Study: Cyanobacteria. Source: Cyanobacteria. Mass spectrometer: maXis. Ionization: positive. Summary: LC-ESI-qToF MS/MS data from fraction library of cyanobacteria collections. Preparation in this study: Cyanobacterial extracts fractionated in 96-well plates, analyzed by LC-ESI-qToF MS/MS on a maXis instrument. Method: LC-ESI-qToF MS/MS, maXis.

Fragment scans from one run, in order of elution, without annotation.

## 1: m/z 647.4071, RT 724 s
645.173 ... 7
645.123 ... 7
601.171 ... 7
519.068 ... 7
506.124 ... 6
481.978 ... 7
476.144 ... 6
475.133 ... 14
417.872 ... 7
362.722 ... 6
322.060 ... 9
321.052 ... 10
320.043 ... 13
319.042 ... 20
305.108 ... 9
304.096 ... 22
284.129 ... 6
249.010 ... 9
243.809 ... 7
236.001 ... 13
234.995 ... 30
226.821 ... 8
207.982 ... 12
206.980 ... 100
195.027 ... 7
177.025 ... 14
148.004 ... 10
132.989 ... 6

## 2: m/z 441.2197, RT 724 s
439.251 ... 40
439.208 ... 41
439.002 ... 100
438.945 ... 43
438.884 ... 31
438.828 ... 45
438.234 ... 38
438.109 ... 53
437.989 ... 99
399.088 ... 66
399.023 ... 84
370.952 ... 47
314.973 ... 75
302.843 ... 48
298.919 ... 56
286.921 ... 43
271.000 ... 64
240.907 ... 56
229.946 ... 55
216.996 ... 56
141.019 ... 63
100.999 ... 49

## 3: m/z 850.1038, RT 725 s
847.020 ... 30
814.735 ... 42
756.240 ... 29
719.440 ... 44
597.074 ... 57
512.806 ... 31
498.597 ... 33
445.866 ... 59
444.869 ... 70
430.661 ... 38
374.069 ... 27
370.893 ... 60
355.859 ... 33
354.866 ... 100
341.817 ... 27
315.926 ... 31
298.889 ... 45
297.912 ... 27
284.847 ... 64
269.816 ... 32
267.849 ... 50
243.802 ... 34
226.820 ... 98
217.987 ... 27
206.909 ... 27
201.036 ... 30
158.870 ... 48
107.912 ... 30

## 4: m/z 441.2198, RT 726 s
439.212 ... 24
439.168 ... 33
439.115 ... 56
438.109 ... 85
438.045 ... 19
437.908 ... 21
437.113 ... 100
393.131 ... 19
393.092 ... 17
389.785 ... 20
387.036 ... 19
373.034 ... 18
372.056 ... 20
371.059 ... 78
336.167 ... 17
300.876 ... 18
291.076 ... 18
261.065 ... 21
256.890 ... 23
243.875 ... 20
231.051 ... 17
226.881 ... 19
223.106 ... 20
218.859 ... 19
217.017 ... 17
191.034 ... 17
172.072 ... 20
141.126 ... 21

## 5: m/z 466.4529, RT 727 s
464.465 ... 43
464.303 ... 49
463.770 ... 69
463.304 ... 100
463.098 ... 33
427.277 ... 32
398.050 ... 33
394.212 ... 35
392.870 ... 33
385.193 ... 32
366.937 ... 32
307.185 ... 34
300.977 ... 41
285.130 ... 39
265.960 ... 33
265.147 ... 32
252.875 ... 36
243.934 ... 36
242.281 ... 66
242.249 ... 33
226.951 ... 37
172.114 ... 39
158.965 ... 36
155.111 ... 32
150.126 ... 40
149.023 ... 40
141.129 ... 42
123.118 ... 36

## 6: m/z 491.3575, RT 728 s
489.432 ... 100
489.340 ... 32
488.837 ... 15
303.262 ... 18

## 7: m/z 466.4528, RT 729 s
464.298 ... 24
463.783 ... 27
463.773 ... 29
463.297 ... 100
463.177 ... 34
462.225 ... 25
423.353 ... 24
422.343 ... 25
411.199 ... 23
401.938 ... 23
401.432 ... 26
397.229 ... 22
305.151 ... 25
270.319 ... 22
268.293 ... 22
265.965 ... 40
263.981 ... 29
257.299 ... 24
243.941 ... 56
242.284 ... 54
226.961 ... 29
214.253 ... 31
209.086 ... 37
158.960 ... 32
150.126 ... 22
141.046 ... 25
129.989 ... 23
116.051 ... 23

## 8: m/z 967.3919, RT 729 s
965.886 ... 8
800.954 ... 7
762.576 ... 8
760.822 ... 9
716.453 ... 8
691.267 ... 12
690.270 ... 43
689.261 ... 100
689.101 ... 8
688.254 ... 33
631.237 ... 9
629.241 ... 38
616.300 ... 9
567.266 ... 11
553.155 ... 9
523.599 ... 16
522.599 ... 9
506.249 ... 8
480.857 ... 7
435.283 ... 8
318.117 ... 7
301.121 ... 7
299.184 ... 7
270.977 ... 10
243.132 ... 8
226.952 ... 16
180.960 ... 8
136.115 ... 8

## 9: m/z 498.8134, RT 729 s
497.233 ... 9
496.571 ... 66
496.325 ... 8
496.180 ... 6
495.569 ... 100
494.570 ... 8
490.805 ... 6
467.231 ... 6
466.341 ... 7
463.264 ... 6
458.962 ... 7
456.416 ... 6
456.316 ... 6
455.315 ... 13
421.349 ... 5
394.433 ... 6
362.928 ... 7
360.984 ... 7
349.198 ... 5
334.202 ... 6
324.351 ... 6
272.331 ... 7
242.283 ... 6
226.952 ... 92
210.986 ... 5
172.117 ... 7
159.964 ... 5
158.964 ... 13

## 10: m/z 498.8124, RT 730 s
498.811 ... 9
497.231 ... 8
496.569 ... 52
496.337 ... 18
495.824 ... 7
495.566 ... 88
494.199 ... 6
463.290 ... 7
458.155 ... 12
457.125 ... 8
455.313 ... 11
455.127 ... 9
430.915 ... 6
386.872 ... 7
362.970 ... 7
362.928 ... 18
320.875 ... 8
295.097 ... 7
294.938 ... 12
265.969 ... 7
254.279 ... 7
234.021 ... 6
226.953 ... 100
224.986 ... 7
217.108 ... 6
158.964 ... 24
150.132 ... 7
122.098 ... 9

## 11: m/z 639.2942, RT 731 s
637.528 ... 73
637.390 ... 64
637.338 ... 43
636.518 ... 49
607.393 ... 53
569.310 ... 75
553.289 ... 63
507.398 ... 46
504.954 ... 51
471.107 ... 50
396.916 ... 55
381.214 ... 44
370.745 ... 55
362.923 ... 44
327.151 ... 47
311.288 ... 45
310.313 ... 47
303.088 ... 54
289.162 ... 55
287.166 ... 52
283.267 ... 95
249.176 ... 48
226.952 ... 100
215.095 ... 45
160.969 ... 50
158.963 ... 43
151.972 ... 44
122.101 ... 54

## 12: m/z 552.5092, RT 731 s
550.625 ... 100
549.858 ... 13
537.507 ... 13
523.459 ... 16
518.327 ... 11
497.230 ... 16
480.558 ... 16
467.195 ... 13
462.492 ... 12
394.199 ... 11
390.399 ... 14
374.254 ... 13
299.214 ... 20
298.352 ... 12
295.169 ... 14
284.316 ... 11
283.297 ... 13
255.291 ... 18
254.279 ... 28
249.025 ... 11
231.099 ... 12
226.952 ... 12
212.268 ... 11
155.069 ... 12
140.040 ... 16
138.046 ... 11
137.124 ... 13
123.099 ... 12

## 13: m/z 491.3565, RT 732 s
489.839 ... 13
489.428 ... 100
489.382 ... 12
489.341 ... 28
489.225 ... 14
488.324 ... 12
485.330 ... 12
456.712 ... 12
453.342 ... 12
444.345 ... 13
362.815 ... 16
359.329 ... 16
355.281 ... 14
354.842 ... 13
352.888 ... 12
318.794 ... 13
272.963 ... 14
270.314 ... 15
268.315 ... 17
262.805 ... 12
245.106 ... 11
242.287 ... 16
216.916 ... 15
215.799 ... 11
208.131 ... 12
203.906 ... 12
173.052 ... 13
109.064 ... 11

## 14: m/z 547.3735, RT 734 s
545.382 ... 63
545.349 ... 83
545.295 ... 100
545.219 ... 63
545.174 ... 43
544.957 ... 40
544.669 ... 48
544.433 ... 40
544.372 ... 67
544.270 ... 85
544.177 ... 48
483.176 ... 40
481.118 ... 97
469.182 ... 44
468.399 ... 40
459.161 ... 55
442.169 ... 76
377.026 ... 64
345.129 ... 54
307.232 ... 44
306.072 ... 47
174.988 ... 40
165.907 ... 60
150.079 ... 48
146.955 ... 46
137.072 ... 44
135.073 ... 44
130.121 ... 67

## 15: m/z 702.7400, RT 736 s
701.198 ... 12
701.152 ... 25
700.988 ... 14
700.128 ... 13
699.078 ... 13
699.062 ... 11
698.996 ... 13
672.543 ... 10
643.167 ... 12
634.532 ... 10
633.138 ... 10
573.063 ... 12
566.558 ... 26
498.605 ... 30
430.661 ... 100
381.055 ... 10
362.713 ... 26
313.104 ... 11
302.802 ... 12
269.052 ... 11
264.782 ... 10
260.960 ... 10
256.948 ... 10
248.962 ... 10
226.819 ... 70
215.756 ... 11
158.871 ... 34
150.040 ... 19

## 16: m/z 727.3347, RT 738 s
725.269 ... 14
724.357 ... 16
724.204 ... 9
691.368 ... 8
687.238 ... 19
686.334 ... 10
686.241 ... 52
685.234 ... 100
684.896 ... 9
609.276 ... 8
593.234 ... 9
592.672 ... 22
502.091 ... 8
488.761 ... 9
467.401 ... 9
453.771 ... 20
370.035 ... 8
362.817 ... 10
360.241 ... 9
315.980 ... 10
304.878 ... 9
271.123 ... 10
271.087 ... 9
253.806 ... 10
236.111 ... 9
228.896 ... 9
226.887 ... 13
178.112 ... 9

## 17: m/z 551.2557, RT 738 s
549.268 ... 54
549.220 ... 49
548.414 ... 51
548.300 ... 66
520.437 ... 81
520.160 ... 53
503.094 ... 53
481.131 ... 57
481.119 ... 71
466.403 ... 54
441.170 ... 47
411.157 ... 51
393.103 ... 49
367.139 ... 54
363.974 ... 52
362.828 ... 52
298.261 ... 100
285.024 ... 55
282.236 ... 82
258.887 ... 65
256.214 ... 51
254.210 ... 85
243.872 ... 55
228.887 ... 56
226.880 ... 94
220.022 ... 53
188.045 ... 71
130.121 ... 62

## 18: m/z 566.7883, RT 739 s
564.611 ... 20
564.518 ... 8
550.452 ... 6
533.851 ... 7
530.316 ... 7
522.562 ... 8
498.905 ... 8
497.550 ... 7
492.541 ... 7
461.219 ... 7
432.927 ... 7
431.920 ... 20
430.912 ... 38
363.926 ... 10
362.976 ... 6
362.928 ... 100
353.330 ... 6
303.276 ... 7
294.941 ... 28
285.203 ... 8
282.311 ... 15
257.158 ... 6
254.282 ... 15
243.119 ... 7
227.967 ... 7
226.951 ... 83
158.963 ... 39
142.971 ... 8

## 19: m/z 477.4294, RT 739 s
475.249 ... 79
475.217 ... 42
475.103 ... 78
474.840 ... 52
474.307 ... 68
459.287 ... 47
444.320 ... 57
434.354 ... 76
433.340 ... 100
415.251 ... 39
399.670 ... 60
393.204 ... 42
298.289 ... 39
278.110 ... 44
270.981 ... 97
269.954 ... 40
265.970 ... 61
243.942 ... 93
226.257 ... 42
215.122 ... 58
211.130 ... 52
198.235 ... 51
173.128 ... 51
159.006 ... 40
153.167 ... 56
141.166 ... 44
135.002 ... 38
116.051 ... 48

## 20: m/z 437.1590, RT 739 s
435.475 ... 11
435.290 ... 48
435.218 ... 28
434.749 ... 16
434.288 ... 100
434.243 ... 18
434.198 ... 19
419.243 ... 17
395.231 ... 18
382.031 ... 15
374.256 ... 14
371.164 ... 18
304.983 ... 19
301.204 ... 13
300.980 ... 11
298.977 ... 13
229.167 ... 14
227.216 ... 16
204.094 ... 21
167.096 ... 18
162.998 ... 13
149.035 ... 16
109.097 ... 17
107.847 ... 17

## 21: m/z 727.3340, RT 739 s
725.674 ... 16
725.419 ... 11
725.031 ... 11
724.593 ... 11
724.517 ... 11
724.449 ... 12
708.886 ... 12
687.440 ... 16
686.436 ... 61
685.431 ... 100
656.464 ... 11
542.233 ... 12
524.836 ... 14
320.872 ... 12
316.085 ... 11
311.313 ... 11
309.196 ... 11
300.986 ... 13
294.932 ... 11
245.153 ... 12
243.945 ... 12
232.924 ... 12
226.952 ... 14
173.016 ... 11
158.962 ... 18
133.019 ... 11
123.114 ... 11
122.094 ... 11

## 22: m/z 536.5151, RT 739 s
534.563 ... 51
533.861 ... 38
533.578 ... 57
533.347 ... 32
491.258 ... 33
483.530 ... 33
477.271 ... 40
453.172 ... 32
430.907 ... 33
415.028 ... 32
381.797 ... 35
342.160 ... 32
336.807 ... 33
320.139 ... 35
300.969 ... 33
283.314 ... 35
282.319 ... 62
267.097 ... 30
265.960 ... 100
254.282 ... 95
254.158 ... 32
226.952 ... 57
197.974 ... 41
160.975 ... 43
158.967 ... 40
153.011 ... 32
112.052 ... 33
107.074 ... 30

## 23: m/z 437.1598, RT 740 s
435.328 ... 31
435.241 ... 39
435.162 ... 70
435.047 ... 22
434.206 ... 23
434.158 ... 100
395.849 ... 24
395.129 ... 23
380.313 ... 27
380.099 ... 24
376.164 ... 25
374.154 ... 24
371.041 ... 32
320.770 ... 24
303.893 ... 35
301.014 ... 22
295.017 ... 25
261.078 ... 31
231.957 ... 27
209.000 ... 26
184.844 ... 37
170.038 ... 27
144.063 ... 31
107.933 ... 36

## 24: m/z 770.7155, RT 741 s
768.323 ... 25
767.403 ... 23
766.334 ... 16
733.083 ... 14
702.653 ... 31
634.688 ... 43
605.978 ... 14
584.975 ... 13
566.731 ... 27
499.753 ... 13
498.755 ... 46
480.263 ... 16
450.047 ... 25
431.791 ... 14
430.784 ... 41
391.263 ... 13
362.818 ... 54
358.039 ... 13
294.854 ... 17
293.089 ... 14
275.079 ... 15
265.887 ... 14
227.079 ... 13
226.884 ... 100
215.034 ... 18
167.093 ... 15
158.915 ... 43
130.120 ... 16

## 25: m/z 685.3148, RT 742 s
683.228 ... 13
683.113 ... 18
683.024 ... 100
681.977 ... 14
623.138 ... 8
585.080 ... 10
544.039 ... 8
486.836 ... 9
469.143 ... 8
430.650 ... 8
407.068 ... 8
389.925 ... 9
379.687 ... 13
375.988 ... 8
348.987 ... 8
340.987 ... 8
332.083 ... 10
311.113 ... 9
243.795 ... 13
230.872 ... 9
226.816 ... 38
159.883 ... 13
158.869 ... 14
157.028 ... 9
154.941 ... 9
150.040 ... 8
149.974 ... 8
134.882 ... 8

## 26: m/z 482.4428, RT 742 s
480.871 ... 18
480.255 ... 25
480.215 ... 33
479.960 ... 34
479.230 ... 22
478.996 ... 37
473.034 ... 17
463.969 ... 17
443.038 ... 35
442.034 ... 28
441.031 ... 100
438.127 ... 17
404.723 ... 16
396.996 ... 23
394.945 ... 20
362.714 ... 16
350.788 ... 27
342.055 ... 17
324.660 ... 17
312.960 ... 20
265.800 ... 16
243.867 ... 18
242.142 ... 16
222.071 ... 20
216.942 ... 21
199.979 ... 23
150.050 ... 21
149.001 ... 18

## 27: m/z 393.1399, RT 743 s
391.148 ... 100
391.078 ... 77
391.042 ... 33
390.147 ... 77
295.070 ... 39
270.166 ... 35
265.886 ... 42
254.979 ... 42
238.870 ... 37
226.881 ... 51
172.059 ... 52
166.979 ... 41
158.914 ... 58
148.978 ... 53
129.947 ... 35

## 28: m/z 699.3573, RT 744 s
697.639 ... 13
697.451 ... 13
697.163 ... 11
696.642 ... 22
639.445 ... 17
634.867 ... 12
621.465 ... 18
614.451 ... 15
613.439 ... 20
612.215 ... 11
579.440 ... 14
563.509 ... 10
563.431 ... 18
498.903 ... 42
430.913 ... 100
419.256 ... 11
383.224 ... 27
362.920 ... 26
312.293 ... 13
311.296 ... 21
296.193 ... 11
263.025 ... 12
226.952 ... 91
218.124 ... 11
167.089 ... 11
159.969 ... 11
158.965 ... 54
152.085 ... 11

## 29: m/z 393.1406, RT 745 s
391.340 ... 32
391.305 ... 35
391.258 ... 45
391.194 ... 37
390.264 ... 100
377.297 ... 35
341.215 ... 37
326.062 ... 34
243.132 ... 32
226.953 ... 59
221.976 ... 50
185.041 ... 33
158.964 ... 44
150.130 ... 40
149.026 ... 35

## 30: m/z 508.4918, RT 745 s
506.826 ... 54
506.284 ... 54
502.887 ... 54
491.051 ... 54
474.320 ... 56
471.096 ... 67
470.319 ... 51
443.343 ... 57
442.297 ... 51
441.300 ... 100
441.105 ... 51
439.180 ... 57
438.232 ... 86
437.238 ... 89
392.968 ... 71
390.188 ... 51
380.756 ... 57
375.197 ... 70
374.191 ... 51
363.787 ... 57
335.221 ... 52
286.816 ... 80
271.326 ... 76
265.960 ... 60
254.286 ... 53
215.142 ... 62
155.070 ... 54
130.159 ... 57

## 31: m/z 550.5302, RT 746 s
548.554 ... 55
548.354 ... 42
548.300 ... 41
547.596 ... 52
546.547 ... 43
537.923 ... 47
481.260 ... 62
465.247 ... 36
463.774 ... 42
365.226 ... 39
357.167 ... 58
312.336 ... 37
298.348 ... 42
294.941 ... 39
282.325 ... 100
277.138 ... 41
265.963 ... 50
255.174 ... 40
254.313 ... 38
254.279 ... 36
235.152 ... 48
227.961 ... 35
227.258 ... 36
198.050 ... 36
189.080 ... 38
180.062 ... 39
175.113 ... 41
130.158 ... 50

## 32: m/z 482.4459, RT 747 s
480.559 ... 40
480.488 ... 30
479.487 ... 23
464.516 ... 24
463.500 ... 28
442.303 ... 45
441.294 ... 100
439.146 ... 23
434.335 ... 24
429.331 ... 24
419.235 ... 33
413.277 ... 24
367.180 ... 26
358.164 ... 30
286.314 ... 33
285.301 ... 22
284.318 ... 22
281.930 ... 23
260.944 ... 28
258.273 ... 27
254.285 ... 41
243.942 ... 24
226.953 ... 64
187.058 ... 28
174.151 ... 29
158.961 ... 25
150.126 ... 27
129.991 ... 57

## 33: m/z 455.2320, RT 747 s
453.526 ... 43
453.394 ... 37
453.352 ... 65
453.293 ... 47
453.237 ... 76
452.518 ... 49
425.333 ... 38
421.031 ... 48
413.271 ... 61
412.306 ... 100
389.179 ... 63
386.197 ... 50
385.245 ... 41
385.175 ... 44
371.170 ... 46
356.934 ... 45
353.287 ... 37
352.284 ... 65
320.952 ... 43
318.873 ... 36
318.244 ... 36
305.179 ... 39
300.973 ... 74
289.089 ... 42
267.179 ... 39
184.891 ... 54
131.085 ... 42
130.157 ... 44

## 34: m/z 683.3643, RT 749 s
681.551 ... 14
624.470 ... 25
623.465 ... 49
544.385 ... 19
466.540 ... 15
442.302 ... 16
433.808 ... 14
430.916 ... 30
379.906 ... 15
375.206 ... 27
368.223 ... 38
367.224 ... 100
316.977 ... 12
312.300 ... 13
307.204 ... 20
287.163 ... 22
285.106 ... 15
269.189 ... 15
243.939 ... 23
232.980 ... 15
231.169 ... 13
227.180 ... 15
226.952 ... 30
198.961 ... 15
158.963 ... 15
157.103 ... 16
122.098 ... 18
119.094 ... 15
